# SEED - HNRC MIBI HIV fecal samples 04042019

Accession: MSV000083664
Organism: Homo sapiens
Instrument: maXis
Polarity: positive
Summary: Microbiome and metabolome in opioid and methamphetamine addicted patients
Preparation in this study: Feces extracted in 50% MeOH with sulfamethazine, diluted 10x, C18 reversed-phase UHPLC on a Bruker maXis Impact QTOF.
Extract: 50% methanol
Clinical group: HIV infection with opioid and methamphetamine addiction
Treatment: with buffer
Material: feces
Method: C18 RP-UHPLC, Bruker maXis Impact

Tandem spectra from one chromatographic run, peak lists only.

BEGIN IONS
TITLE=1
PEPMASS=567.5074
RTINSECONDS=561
567.510 16
565.565 10
475.460 11
428.320 6
427.324 6
338.023 8
336.017 9
327.340 35
311.319 23
310.314 98
309.332 15
300.318 6
299.310 22
283.288 24
282.283 100
281.304 13
164.923 44
142.945 7
END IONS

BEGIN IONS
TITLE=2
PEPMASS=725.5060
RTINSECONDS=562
725.506 100
567.511 2
279.227 2
142.941 2
END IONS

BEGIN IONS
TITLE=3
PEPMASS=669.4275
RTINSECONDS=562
669.430 100
667.455 2
360.031 2
359.035 3
247.242 2
221.089 3
184.889 2
END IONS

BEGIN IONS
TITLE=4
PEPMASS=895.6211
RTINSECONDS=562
895.626 100
893.667 1
892.682 2
891.673 2
278.225 1
233.196 3
228.212 2
227.205 6
END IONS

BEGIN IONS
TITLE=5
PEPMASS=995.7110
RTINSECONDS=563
995.714 100
992.764 2
310.285 6
309.288 8
308.312 4
END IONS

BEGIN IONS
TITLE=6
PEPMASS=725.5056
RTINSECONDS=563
725.506 100
723.472 7
685.432 5
669.433 5
587.555 5
366.923 5
164.924 11
142.941 9
END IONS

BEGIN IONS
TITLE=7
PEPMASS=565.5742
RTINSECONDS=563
565.573 10
328.345 8
327.342 17
311.318 25
310.316 84
309.329 18
300.312 9
299.309 18
283.286 21
282.284 100
281.298 16
164.923 6
142.941 6
END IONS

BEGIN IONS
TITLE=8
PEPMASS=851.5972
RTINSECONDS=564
851.597 100
848.643 1
229.207 1
228.205 2
227.203 2
END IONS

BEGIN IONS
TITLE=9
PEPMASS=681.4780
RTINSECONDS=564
681.479 100
678.596 2
625.410 2
623.417 3
539.531 6
538.526 11
427.322 2
414.308 1
342.780 2
312.298 1
262.260 2
164.926 1
142.940 5
END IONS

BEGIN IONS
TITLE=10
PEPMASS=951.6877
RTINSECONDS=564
951.687 100
949.679 1
948.741 1
947.737 1
311.292 1
310.286 4
309.282 4
308.311 1
277.222 1
233.190 1
222.884 1
121.067 1
END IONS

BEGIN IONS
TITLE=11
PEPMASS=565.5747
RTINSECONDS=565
565.580 8
328.343 9
327.344 20
311.318 18
310.315 88
309.331 18
299.308 23
283.288 24
282.283 100
281.298 16
142.942 7
END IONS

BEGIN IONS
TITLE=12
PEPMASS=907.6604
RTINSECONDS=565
907.660 100
903.698 1
310.287 3
309.283 4
277.218 1
233.192 1
END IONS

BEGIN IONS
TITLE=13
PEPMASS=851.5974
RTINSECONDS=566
851.597 100
849.589 2
848.550 1
228.209 3
227.205 5
184.891 2
165.092 1
END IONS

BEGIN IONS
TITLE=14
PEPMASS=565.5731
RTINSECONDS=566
565.574 6
328.344 5
327.341 31
311.318 27
310.315 100
309.330 24
300.314 5
299.309 26
283.286 24
282.283 99
281.297 22
142.940 7
END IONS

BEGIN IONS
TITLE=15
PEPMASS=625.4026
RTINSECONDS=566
625.401 12
623.039 26
622.037 100
540.014 12
END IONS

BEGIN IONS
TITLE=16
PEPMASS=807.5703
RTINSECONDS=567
807.571 100
228.209 2
227.204 3
END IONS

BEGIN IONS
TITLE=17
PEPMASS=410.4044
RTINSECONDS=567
229.239 16
228.235 100
210.225 17
END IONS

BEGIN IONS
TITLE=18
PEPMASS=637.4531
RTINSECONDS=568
637.453 100
635.469 9
635.412 3
635.157 6
634.153 4
603.444 8
602.421 2
601.426 9
598.445 2
339.203 2
324.207 3
316.189 7
295.212 2
284.835 2
164.924 5
142.940 3
END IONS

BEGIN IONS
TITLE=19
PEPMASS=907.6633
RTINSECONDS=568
907.659 100
905.647 43
310.285 3
309.288 3
308.308 2
END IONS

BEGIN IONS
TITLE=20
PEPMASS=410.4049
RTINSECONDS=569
229.239 15
228.235 100
210.224 15
END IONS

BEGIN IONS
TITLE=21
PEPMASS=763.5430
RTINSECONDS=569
763.543 100
228.207 1
227.204 2
END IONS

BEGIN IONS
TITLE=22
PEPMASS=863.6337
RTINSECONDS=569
863.634 100
861.622 1
860.671 1
327.297 1
311.286 1
310.285 2
309.284 2
308.310 5
278.223 1
277.220 1
266.288 3
233.195 1
133.084 1
END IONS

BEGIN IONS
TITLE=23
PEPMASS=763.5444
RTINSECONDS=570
763.544 100
760.601 1
228.212 1
227.204 1
END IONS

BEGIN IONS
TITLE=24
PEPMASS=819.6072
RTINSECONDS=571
819.607 100
310.288 1
309.283 1
308.308 2
266.287 1
END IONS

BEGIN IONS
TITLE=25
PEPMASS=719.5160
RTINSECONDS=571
719.516 100
536.510 1
518.500 1
265.272 1
264.273 1
228.207 1
227.203 1
END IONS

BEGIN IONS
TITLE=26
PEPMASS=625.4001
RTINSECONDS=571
625.400 16
623.041 27
622.037 100
540.013 12
477.994 5
END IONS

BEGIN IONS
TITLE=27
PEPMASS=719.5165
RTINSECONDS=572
719.517 100
264.270 1
228.206 1
227.203 1
END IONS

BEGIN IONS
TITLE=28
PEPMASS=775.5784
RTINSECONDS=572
775.579 100
310.284 1
309.282 1
END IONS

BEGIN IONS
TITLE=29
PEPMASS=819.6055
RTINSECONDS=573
819.604 98
817.592 100
308.312 8
END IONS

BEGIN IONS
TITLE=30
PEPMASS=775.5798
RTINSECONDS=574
775.580 100
773.580 1
310.287 1
309.281 1
END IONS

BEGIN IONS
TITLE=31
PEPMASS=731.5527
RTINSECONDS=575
731.553 100
454.302 1
END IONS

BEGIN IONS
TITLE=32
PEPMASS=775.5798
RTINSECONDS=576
775.575 41
773.564 100
END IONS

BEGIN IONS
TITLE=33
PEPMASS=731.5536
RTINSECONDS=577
731.553 100
729.534 11
729.435 1
671.471 1
342.778 1
310.323 1
268.298 1
END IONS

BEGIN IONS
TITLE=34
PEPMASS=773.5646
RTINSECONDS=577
773.563 100
725.369 1
713.448 1
625.425 2
604.454 1
603.444 3
488.285 1
325.275 2
END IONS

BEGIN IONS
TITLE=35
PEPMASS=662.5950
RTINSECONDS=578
662.596 100
659.513 3
626.432 9
625.424 40
623.411 4
495.275 3
380.335 3
324.209 3
323.193 2
309.281 21
277.220 3
133.088 2
END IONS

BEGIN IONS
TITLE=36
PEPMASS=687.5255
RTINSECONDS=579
687.526 100
685.510 1
685.447 1
685.383 1
626.422 2
625.425 2
284.815 1
277.221 1
END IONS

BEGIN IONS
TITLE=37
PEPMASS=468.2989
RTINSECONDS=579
468.300 100
466.546 11
400.233 12
264.110 5
234.063 7
209.050 18
208.046 71
184.896 7
END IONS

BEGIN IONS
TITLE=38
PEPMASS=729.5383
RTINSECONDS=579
729.536 100
309.276 1
END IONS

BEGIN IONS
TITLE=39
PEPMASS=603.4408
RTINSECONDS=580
603.443 86
601.432 25
325.214 26
324.208 100
268.141 7
267.136 33
142.940 5
82.947 6
END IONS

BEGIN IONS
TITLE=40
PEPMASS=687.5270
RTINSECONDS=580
687.525 100
685.959 2
685.770 2
685.514 29
685.448 5
685.387 5
627.439 4
626.427 11
625.421 8
277.216 2
184.886 2
82.946 2
END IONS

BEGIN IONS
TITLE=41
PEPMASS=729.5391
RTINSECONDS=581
729.537 100
726.351 4
671.471 3
625.430 3
587.560 3
284.819 4
164.921 3
END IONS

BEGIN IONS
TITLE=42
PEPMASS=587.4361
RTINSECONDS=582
587.435 100
566.561 1
558.025 1
549.549 2
548.547 4
475.308 1
302.304 1
285.304 1
284.298 2
266.288 1
236.178 1
184.892 1
164.926 1
END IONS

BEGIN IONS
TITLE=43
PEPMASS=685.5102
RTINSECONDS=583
685.511 100
683.479 2
683.386 4
627.434 2
626.430 7
625.424 25
623.406 2
END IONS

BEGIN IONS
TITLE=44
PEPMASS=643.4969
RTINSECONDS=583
643.500 100
641.931 5
641.475 4
640.575 3
610.367 3
606.451 4
605.452 6
604.443 21
603.448 23
587.556 4
446.712 4
325.223 5
324.211 16
309.285 4
284.821 4
267.145 5
184.891 3
142.942 3
END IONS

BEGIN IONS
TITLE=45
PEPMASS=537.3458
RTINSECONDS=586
537.346 100
535.332 1
524.513 1
506.501 1
499.287 1
381.812 1
299.307 2
284.818 1
283.288 1
282.282 12
270.281 2
256.270 2
238.251 1
227.201 2
199.096 1
184.891 1
155.073 1
142.941 4
END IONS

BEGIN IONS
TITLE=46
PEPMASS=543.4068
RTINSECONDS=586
543.408 100
540.546 2
540.350 3
526.516 2
525.515 5
524.513 12
507.500 6
506.506 5
499.281 2
429.340 3
270.283 9
256.269 6
254.249 3
252.273 7
240.277 2
238.260 2
237.224 2
184.890 2
END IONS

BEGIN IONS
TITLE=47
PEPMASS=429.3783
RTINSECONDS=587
427.310 7
219.140 6
215.146 4
205.127 15
191.110 13
187.117 4
179.107 5
177.094 15
175.114 6
166.095 10
165.093 100
163.115 13
149.098 11
137.133 5
137.097 6
109.069 5
81.071 4
END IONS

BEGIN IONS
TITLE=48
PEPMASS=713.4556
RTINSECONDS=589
713.452 100
711.546 12
710.547 15
455.302 3
454.300 13
429.336 4
414.301 6
256.825 2
184.890 2
164.919 2
END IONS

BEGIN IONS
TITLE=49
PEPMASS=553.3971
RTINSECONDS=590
553.397 49
550.636 5
315.183 5
314.188 17
313.184 100
263.201 7
END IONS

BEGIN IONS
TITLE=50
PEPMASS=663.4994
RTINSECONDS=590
663.500 100
645.482 4
627.440 3
625.440 1
578.475 2
577.471 4
576.473 12
422.275 6
421.271 14
403.261 2
380.341 1
359.267 1
334.241 4
313.186 1
277.223 2
233.190 1
133.092 2
128.034 4
END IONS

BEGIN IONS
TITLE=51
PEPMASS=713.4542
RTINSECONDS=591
713.454 100
711.541 5
711.170 2
710.541 13
553.391 2
455.302 5
454.300 10
429.339 3
415.311 6
414.306 18
339.271 5
313.181 3
304.199 2
201.168 5
189.163 2
161.136 2
158.084 3
149.133 2
END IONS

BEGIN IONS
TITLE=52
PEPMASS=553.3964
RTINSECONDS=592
553.396 47
550.632 4
315.183 5
314.187 16
313.184 100
263.202 6
END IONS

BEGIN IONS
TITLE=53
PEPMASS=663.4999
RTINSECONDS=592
663.499 100
661.433 2
660.525 3
646.481 3
645.487 4
627.438 4
625.427 7
577.475 10
576.466 14
423.279 3
422.272 3
421.279 18
403.263 4
256.827 3
233.190 3
133.088 3
128.033 3
89.062 4
END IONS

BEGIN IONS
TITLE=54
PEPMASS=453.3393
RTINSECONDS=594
453.340 9
451.297 9
450.296 26
188.041 14
187.039 100
184.890 5
END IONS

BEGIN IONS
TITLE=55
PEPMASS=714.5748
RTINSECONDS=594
712.189 7
711.520 9
569.393 6
416.304 10
415.311 35
414.306 100
340.276 11
339.272 33
321.261 25
318.211 7
278.179 6
252.167 5
215.181 13
211.149 5
201.164 6
158.082 10
121.102 6
95.089 5
END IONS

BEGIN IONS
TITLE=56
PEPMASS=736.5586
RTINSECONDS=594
736.556 100
669.427 6
571.403 5
570.394 24
569.393 55
456.315 6
455.304 20
454.297 74
453.342 4
416.306 4
277.217 5
164.920 5
END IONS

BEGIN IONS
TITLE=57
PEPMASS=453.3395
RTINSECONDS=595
453.339 14
451.299 6
450.296 19
188.043 7
187.039 100
END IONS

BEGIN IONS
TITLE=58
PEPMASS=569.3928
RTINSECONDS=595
569.392 100
567.588 5
567.343 3
566.586 4
329.188 3
311.317 9
310.313 5
283.285 14
282.286 8
242.850 9
184.891 5
80.951 3
END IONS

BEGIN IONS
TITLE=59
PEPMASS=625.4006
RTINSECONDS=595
625.399 25
623.039 25
622.036 100
540.012 12
477.995 5
END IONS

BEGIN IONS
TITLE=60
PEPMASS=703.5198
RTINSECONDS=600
703.521 100
701.575 3
701.352 3
700.495 6
586.507 3
359.034 3
357.088 3
355.071 7
184.889 4
149.047 3
80.949 3
END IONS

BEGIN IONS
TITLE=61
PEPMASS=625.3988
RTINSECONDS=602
625.398 24
623.039 25
622.036 100
540.012 12
477.992 5
END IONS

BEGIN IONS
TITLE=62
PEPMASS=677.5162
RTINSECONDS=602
677.516 100
675.496 2
674.503 3
659.510 5
591.479 5
590.481 8
538.522 4
443.345 3
435.287 11
417.276 3
397.286 4
348.254 3
216.932 3
184.891 3
128.034 3
END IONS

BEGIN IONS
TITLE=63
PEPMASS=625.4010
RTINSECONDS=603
625.402 22
623.038 23
622.035 100
558.023 5
540.013 12
477.995 5
END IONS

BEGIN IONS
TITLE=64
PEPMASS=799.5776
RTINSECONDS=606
799.580 100
685.396 1
308.265 1
277.219 1
270.257 1
269.252 10
END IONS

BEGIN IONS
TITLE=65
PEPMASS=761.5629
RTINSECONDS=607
761.565 100
759.487 11
758.551 5
758.483 21
757.563 2
703.545 2
635.530 2
554.907 2
256.825 2
216.921 4
206.896 2
80.949 3
END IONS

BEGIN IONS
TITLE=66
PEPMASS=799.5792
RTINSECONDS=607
799.579 100
798.039 1
797.543 1
625.425 1
307.265 1
277.222 3
270.266 1
269.252 9
233.191 1
165.093 1
133.089 1
END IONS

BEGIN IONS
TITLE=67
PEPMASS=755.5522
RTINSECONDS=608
755.551 100
700.495 1
579.527 1
270.265 1
269.252 5
216.925 2
196.871 2
END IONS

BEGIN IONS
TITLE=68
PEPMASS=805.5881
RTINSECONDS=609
805.590 100
803.506 10
802.513 23
801.518 8
578.521 5
226.953 7
END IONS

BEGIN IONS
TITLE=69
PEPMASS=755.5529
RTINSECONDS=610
755.552 100
752.516 1
699.492 1
277.216 2
271.252 1
270.254 3
269.251 10
226.953 1
END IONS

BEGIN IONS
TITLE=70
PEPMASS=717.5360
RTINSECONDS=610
717.535 100
715.456 12
714.458 26
579.541 2
578.529 1
354.898 2
216.928 1
END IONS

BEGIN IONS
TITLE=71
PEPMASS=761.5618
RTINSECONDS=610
761.562 100
759.582 2
759.489 3
758.558 3
758.484 11
757.555 1
757.480 2
700.496 1
464.291 1
269.253 1
END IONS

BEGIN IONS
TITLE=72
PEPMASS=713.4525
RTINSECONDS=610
713.454 69
711.525 100
END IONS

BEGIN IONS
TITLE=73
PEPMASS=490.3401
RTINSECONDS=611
490.340 100
225.046 8
224.040 32
208.043 8
184.889 5
127.038 5
END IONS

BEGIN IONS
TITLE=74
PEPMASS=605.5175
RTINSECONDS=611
605.518 100
603.503 69
324.261 6
323.260 38
322.250 7
321.243 39
END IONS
